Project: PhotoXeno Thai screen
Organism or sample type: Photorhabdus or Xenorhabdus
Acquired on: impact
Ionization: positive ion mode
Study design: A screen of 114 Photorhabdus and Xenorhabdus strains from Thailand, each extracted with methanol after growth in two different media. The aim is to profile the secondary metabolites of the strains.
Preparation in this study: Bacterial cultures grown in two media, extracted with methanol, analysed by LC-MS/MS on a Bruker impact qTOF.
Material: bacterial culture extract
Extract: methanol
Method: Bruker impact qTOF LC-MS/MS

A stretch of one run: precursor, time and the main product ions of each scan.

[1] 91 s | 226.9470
m/z;intensity
97.085;72
108.986;266
109.074;90
109.989;126
110.054;126
115.052;99
121.074;891
123.091;85
130.085;99
139.055;112
152.105;117
158.964;999
160.970;85
181.104;85
183.089;95
184.112;90
188.132;130
207.182;117

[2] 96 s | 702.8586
m/z;intensity
175.034;999
176.039;55
204.060;126
327.078;144
356.105;48
411.114;32
479.124;237
480.127;57

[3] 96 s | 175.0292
m/z;intensity
95.059;395
96.041;56
101.002;218
108.067;56
109.075;196
110.082;893
123.091;999
124.095;252
128.060;87
129.064;85
130.064;264
136.075;52
147.056;62
155.062;67
156.069;60
171.093;191
172.096;89
173.105;96

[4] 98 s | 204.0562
m/z;intensity
97.967;312
100.020;383
101.004;183
107.060;166
110.095;279
115.053;333
117.057;175
118.064;999
120.081;175
130.067;296
132.079;266
142.065;179
143.071;370
144.081;196
146.059;766
156.083;470
170.061;166
189.102;158

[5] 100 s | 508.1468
m/z;intensity
175.034;382
204.061;999
205.064;79
356.107;175
357.109;40

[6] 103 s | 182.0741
m/z;intensity
95.051;251
101.003;287
101.027;227
107.060;407
109.075;365
115.054;209
120.070;233
122.082;269
125.070;245
130.061;287
133.075;999
135.095;389
136.076;215
136.100;437
137.068;239
147.095;227
163.124;473
165.142;281

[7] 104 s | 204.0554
m/z;intensity
96.079;225
101.005;240
107.058;205
115.053;345
117.057;345
118.064;999
119.012;195
119.067;320
142.062;350
143.070;535
144.080;430
146.061;804
156.084;270
158.025;255
158.979;255
190.075;240
202.088;240
204.057;230

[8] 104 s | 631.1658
m/z;intensity
175.034;999
176.037;76
327.081;108
479.125;155
480.126;35

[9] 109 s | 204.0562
m/z;intensity
115.053;291
117.055;310
117.069;224
118.064;999
119.066;99
121.074;87
127.052;75
130.064;199
132.079;183
142.064;213
143.073;289
144.080;364
146.060;640
153.101;108
156.084;82
159.091;97
170.061;124
202.077;84

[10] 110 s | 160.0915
m/z;intensity
107.059;97
109.074;130
110.059;87
112.076;77
114.092;226
115.052;127
116.979;90
117.055;300
118.086;999
122.057;73
127.055;73
128.060;87
130.064;233
131.059;113
144.079;230
146.057;77
157.074;100
158.079;83

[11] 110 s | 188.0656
m/z;intensity
95.047;53
98.058;267
102.054;88
104.052;192
115.053;53
116.049;430
117.053;85
128.060;37
129.046;37
133.030;94
134.076;36
135.100;42
141.020;35
142.064;37
144.044;999
145.047;101
162.055;242
176.110;35

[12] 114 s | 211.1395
m/z;intensity
95.059;67
98.059;88
105.068;51
121.075;129
122.083;77
123.091;67
132.079;69
133.064;99
135.091;124
136.099;474
137.103;66
138.126;67
151.123;999
152.126;96
154.074;47
163.088;45
165.138;59
193.133;163

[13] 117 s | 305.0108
m/z;intensity
102.929;584
105.069;135
114.054;191
120.939;360
130.065;165
130.960;261
134.955;448
156.080;132
168.079;348
169.077;139
176.966;343
180.081;141
182.086;151
193.077;127
195.092;999
196.096;231
221.072;347
285.088;530

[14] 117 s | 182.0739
m/z;intensity
97.968;380
101.001;999
107.058;240
107.076;187
108.043;514
108.065;264
111.026;178
115.054;274
120.987;183
121.076;197
122.083;226
134.060;240
134.102;183
135.092;413
137.998;178
151.086;288
175.084;336
180.102;207

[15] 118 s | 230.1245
m/z;intensity
116.070;76
118.064;51
121.075;70
126.091;86
128.047;45
130.066;38
135.091;42
136.038;44
155.060;262
156.065;53
156.077;43
157.075;115
169.076;76
183.091;170
184.090;53
211.112;35
212.119;999
213.122;136

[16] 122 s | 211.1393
m/z;intensity
95.059;34
121.075;62
122.083;53
123.091;81
135.091;69
136.099;412
137.102;33
151.122;999
152.126;114
165.102;34
165.138;36
193.134;169

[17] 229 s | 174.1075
m/z;intensity
97.065;41
101.001;55
103.051;52
104.050;42
106.998;137
111.091;49
116.004;59
116.048;61
117.072;49
128.062;80
128.106;999
129.069;38
130.064;154
132.044;38
132.102;969
133.077;41
153.066;45
155.060;39

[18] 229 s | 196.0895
m/z;intensity
96.042;254
98.059;772
107.011;188
107.048;306
109.074;173
112.025;200
121.077;236
123.089;176
134.101;194
135.044;236
135.091;348
136.097;206
138.090;460
141.137;230
147.089;200
153.065;197
154.072;999
169.135;379

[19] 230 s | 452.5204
m/z;intensity
128.106;398
139.085;96
156.102;144
174.113;917
175.116;136
187.108;247
205.097;139
276.136;124
277.118;168
281.113;98
327.069;382
366.201;157
371.176;610
372.180;172
422.840;110
439.122;107
449.140;107
452.523;999

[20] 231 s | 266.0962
m/z;intensity
97.989;35
120.079;65
121.075;62
131.974;61
135.092;36
137.106;35
141.968;75
149.108;35
163.087;120
177.139;59
188.106;40
205.098;98
205.133;999
206.137;101
212.057;38
233.125;43
245.127;48
251.103;52

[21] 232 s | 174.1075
m/z;intensity
128.061;72
128.106;965
129.109;103
132.101;999
133.104;99

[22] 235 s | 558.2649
m/z;intensity
166.055;39
168.070;96
212.059;693
213.063;50
230.070;382
231.073;52
248.080;107
272.080;70
297.149;100
315.160;42
343.156;40
385.164;999
386.168;190
403.175;447
404.178;71

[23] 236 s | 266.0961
m/z;intensity
104.052;645
107.047;259
130.064;193
131.973;265
135.092;702
137.106;193
141.970;717
163.086;999
177.102;815
191.081;481
197.110;216
205.097;682
205.136;409
221.093;248
222.110;308
249.157;199
250.098;219
251.121;285

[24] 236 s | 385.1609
m/z;intensity
97.990;248
102.053;119
120.080;429
128.106;407
130.063;100
132.101;206
158.082;243
166.054;215
166.086;153
168.068;128
174.113;111
182.082;98
184.064;82
211.145;999
212.063;371
212.147;121
217.155;146
230.071;172

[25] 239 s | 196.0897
m/z;intensity
96.043;384
97.989;999
98.057;973
100.073;556
107.048;609
119.074;344
121.074;562
122.060;324
123.091;701
124.111;820
135.043;814
148.110;906
152.038;483
152.061;397
154.069;675
156.100;311
178.033;536
181.077;979

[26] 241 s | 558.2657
m/z;intensity
166.053;58
168.070;103
184.064;41
212.059;763
213.063;61
230.070;462
231.073;35
248.080;99
272.081;63
297.148;103
298.151;37
315.159;46
385.164;999
386.167;177
403.175;446
404.177;72

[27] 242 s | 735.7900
m/z;intensity
212.058;63
248.080;33
371.171;41
377.145;48
385.165;999
385.228;46
386.168;401
387.172;85
389.155;68
403.175;443
403.230;34
404.181;162
405.184;49
407.174;35
558.270;147
559.272;74
735.792;34

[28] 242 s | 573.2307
m/z;intensity
183.034;237
184.041;110
199.053;123
241.064;288
242.071;170
243.078;213
259.074;102
269.130;118
310.134;999
311.138;282
313.120;381
313.156;168
328.144;104
355.132;138
359.126;166
400.130;291
401.137;981
402.139;229

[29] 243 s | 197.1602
m/z;intensity
97.063;48
98.059;152
107.047;81
111.054;914
111.090;57
112.061;517
122.081;49
124.112;53
139.085;220
140.093;53
141.102;999
142.105;78
149.107;70
153.103;174
154.073;60
167.118;278
168.126;198
169.133;61

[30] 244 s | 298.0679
m/z;intensity
95.059;999
104.051;956
105.069;489
109.027;564
109.075;709
112.087;994
115.054;542
123.080;489
139.086;489
158.059;478
164.069;473
165.104;768
165.138;607
206.079;763
213.140;693
231.033;876
255.112;489
281.184;628

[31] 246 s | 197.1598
m/z;intensity
98.058;58
111.054;603
111.091;140
112.062;479
114.091;66
121.075;87
122.082;69
123.091;156
139.086;192
141.102;999
142.105;128
149.106;291
153.102;172
154.073;101
167.117;359
168.126;273
169.132;63
169.170;84

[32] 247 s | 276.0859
m/z;intensity
100.038;217
110.059;302
111.043;195
122.059;480
133.032;256
136.075;327
138.091;184
164.071;800
170.064;940
182.082;330
191.086;181
192.093;298
209.107;494
210.076;448
212.074;999
220.089;274
230.085;240
255.115;189

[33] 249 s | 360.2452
m/z;intensity
97.063;56
98.059;36
104.051;31
120.080;32
129.102;307
130.086;844
131.089;39
132.065;34
136.062;104
147.112;760
148.062;52
148.114;51
168.138;133
186.149;999
187.152;123
204.123;39
214.142;120
360.249;218

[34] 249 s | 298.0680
m/z;intensity
103.018;176
104.052;999
109.027;211
120.080;361
121.077;157
132.080;185
137.067;162
140.068;214
156.103;180
157.032;155
164.072;472
165.139;286
193.098;255
203.038;227
203.084;176
206.081;181
231.033;424
234.077;175

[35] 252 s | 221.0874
m/z;intensity
96.043;110
103.054;75
120.080;125
124.038;140
135.025;79
137.107;99
146.060;95
147.091;155
160.076;151
165.102;159
175.087;999
176.091;87
177.102;138
191.085;80
192.066;142
192.090;73
193.098;314
203.081;112

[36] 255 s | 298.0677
m/z;intensity
101.022;173
109.026;195
127.991;185
128.998;179
132.066;210
137.023;180
138.994;410
141.023;218
150.950;165
157.032;301
175.006;801
185.000;999
193.016;312
198.022;232
203.037;168
207.150;181
231.031;586
249.041;247

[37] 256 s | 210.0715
m/z;intensity
96.043;82
98.058;107
110.059;461
111.063;38
111.091;53
114.091;61
120.043;51
120.079;77
122.059;54
137.046;30
138.127;72
139.086;999
140.089;72
154.072;86
164.070;91
183.148;33

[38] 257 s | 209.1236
m/z;intensity
96.043;58
98.059;105
110.059;379
111.090;54
114.091;32
118.066;37
120.043;58
120.081;31
122.059;46
138.126;45
139.086;999
140.090;68
154.074;55
164.071;87
167.061;44
183.149;54

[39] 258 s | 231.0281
m/z;intensity
95.058;558
101.020;386
105.044;482
105.071;737
107.059;393
109.064;393
113.963;441
122.081;538
125.072;641
135.090;999
140.055;413
145.064;475
159.058;393
161.067;420
181.093;420
183.095;641
185.070;703
229.132;799

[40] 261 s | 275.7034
m/z;intensity
95.059;71
100.111;53
112.086;222
114.090;999
115.093;58
142.086;663
143.089;48
185.164;56
213.159;271
225.171;133

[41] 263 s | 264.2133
m/z;intensity
114.091;999
117.035;78
118.064;62
120.079;60
132.043;102
142.086;585
150.129;154
176.053;48
185.164;246
202.191;105
213.160;446
214.164;57
217.075;158
220.088;71
221.093;156
222.058;114
245.128;60
262.097;808

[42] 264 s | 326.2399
m/z;intensity
106.027;406
120.080;490
128.069;370
130.065;825
139.086;584
144.080;473
147.057;401
151.086;620
152.946;513
165.104;392
173.095;513
188.071;593
195.074;999
196.075;424
198.110;424
255.171;379
264.122;388
267.149;366

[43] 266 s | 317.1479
m/z;intensity
97.026;334
103.052;289
112.086;418
114.090;397
115.038;515
118.062;279
120.080;380
130.067;268
132.066;341
141.103;258
156.100;341
162.972;404
165.101;320
165.138;317
165.996;310
213.143;265
221.092;999
244.117;254

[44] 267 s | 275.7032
m/z;intensity
95.061;35
100.110;41
112.086;213
114.090;999
115.093;69
120.078;61
129.104;41
130.008;59
142.085;693
143.089;48
185.164;59
192.092;33
197.130;42
213.159;210
214.147;41
214.162;39
220.089;89
225.171;115

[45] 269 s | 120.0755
m/z;intensity
95.047;245
102.046;94
103.053;999
104.056;111
105.043;271
118.064;84

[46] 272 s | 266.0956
m/z;intensity
97.990;118
100.110;64
103.054;156
110.997;52
114.091;75
118.064;88
120.080;999
121.082;80
162.091;60
165.101;42
166.085;73
175.088;86
176.053;53
202.052;58
221.092;96
222.056;58
245.127;51
249.160;48

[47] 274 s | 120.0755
m/z;intensity
95.048;125
102.045;60
103.053;999
104.056;121
105.043;167
118.064;64

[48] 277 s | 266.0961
m/z;intensity
101.022;157
103.054;168
107.048;57
118.065;76
120.080;999
121.083;110
130.064;51
132.045;55
135.092;46
148.075;55
165.101;50
166.087;74
175.086;107
193.096;60
202.085;61
204.065;57
221.092;175
222.057;49

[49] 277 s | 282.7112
m/z;intensity
100.111;54
114.090;518
120.080;999
121.083;57
128.106;84
139.086;46
142.086;310
162.091;384
166.086;625
175.086;55
185.165;78
193.098;60
208.097;185
213.159;135
220.089;122
221.092;609
227.184;56
244.213;279

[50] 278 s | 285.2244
m/z;intensity
100.111;55
114.090;545
120.080;669
121.083;66
139.086;77
142.086;370
162.091;231
166.086;384
175.086;57
185.165;82
193.097;64
208.097;148
213.160;122
221.092;999
222.095;93
227.185;55
244.213;291
269.096;55

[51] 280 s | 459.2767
m/z;intensity
110.071;106
120.081;105
129.068;92
133.085;999
134.090;114
136.073;114
139.086;140
177.111;148
184.098;121
215.083;113
217.017;161
230.120;95
244.079;87
255.112;396
267.130;92
333.197;151
445.262;87
457.204;90

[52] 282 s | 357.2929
m/z;intensity
105.069;377
116.070;604
120.079;790
128.105;471
130.064;999
139.087;302
144.080;289
147.012;271
151.084;289
170.060;280
186.114;289
190.053;528
220.088;666
227.121;280
236.060;275
250.094;555
295.148;377
341.151;377

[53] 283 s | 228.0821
m/z;intensity
98.098;201
98.983;153
106.063;302
110.059;253
111.067;313
112.005;160
119.063;641
120.080;391
125.069;175
130.063;224
135.058;186
138.090;198
140.107;999
144.081;294
150.114;205
155.060;276
170.059;175
181.099;231

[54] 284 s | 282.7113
m/z;intensity
95.059;53
100.111;125
112.086;169
114.090;671
120.080;115
128.106;149
130.064;999
131.068;121
132.080;61
142.085;385
156.101;122
185.164;59
192.094;56
205.100;54
213.160;180
220.088;207
221.092;99
239.187;74

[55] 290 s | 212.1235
m/z;intensity
96.043;751
98.059;233
100.074;111
103.053;286
105.045;75
110.095;82
114.089;154
120.080;858
121.085;213
124.076;76
138.127;136
148.040;81
152.106;999
153.065;98
154.073;221
183.148;129
193.075;76
194.116;160

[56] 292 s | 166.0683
m/z;intensity
95.059;886
96.062;51
107.011;59
109.027;162
112.086;262
116.049;96
118.065;89
122.071;38
136.038;126
137.022;999
138.026;98
138.065;81
138.102;37
144.044;41
152.081;54

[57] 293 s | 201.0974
m/z;intensity
105.068;233
109.101;197
115.053;488
116.055;180
117.056;525
118.065;638
130.065;620
131.069;171
132.080;999
138.000;227
140.016;234
142.065;384
143.073;229
144.081;224
146.058;368
154.072;219
159.092;840
186.006;472

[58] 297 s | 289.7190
m/z;intensity
100.110;314
112.086;57
114.090;999
115.094;50
120.079;64
128.107;300
130.063;53
141.112;39
142.086;346
143.090;31
156.102;66
211.144;54
227.186;66
244.214;190
258.229;37

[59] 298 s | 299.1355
m/z;intensity
100.111;999
101.116;178
103.053;57
104.053;330
114.091;143
120.079;156
128.107;293
135.089;103
138.055;77
146.058;66
153.101;65
156.101;152
166.085;71
220.087;185
233.126;62
237.144;61
244.213;101
283.142;133

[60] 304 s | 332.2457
m/z;intensity
95.059;72
112.086;394
114.090;903
115.093;61
142.085;999
143.089;72
150.129;58
185.165;176
196.133;149
213.160;341
220.168;141
225.171;227
227.175;81
255.170;78
276.709;68
326.244;433
327.246;82
332.249;48
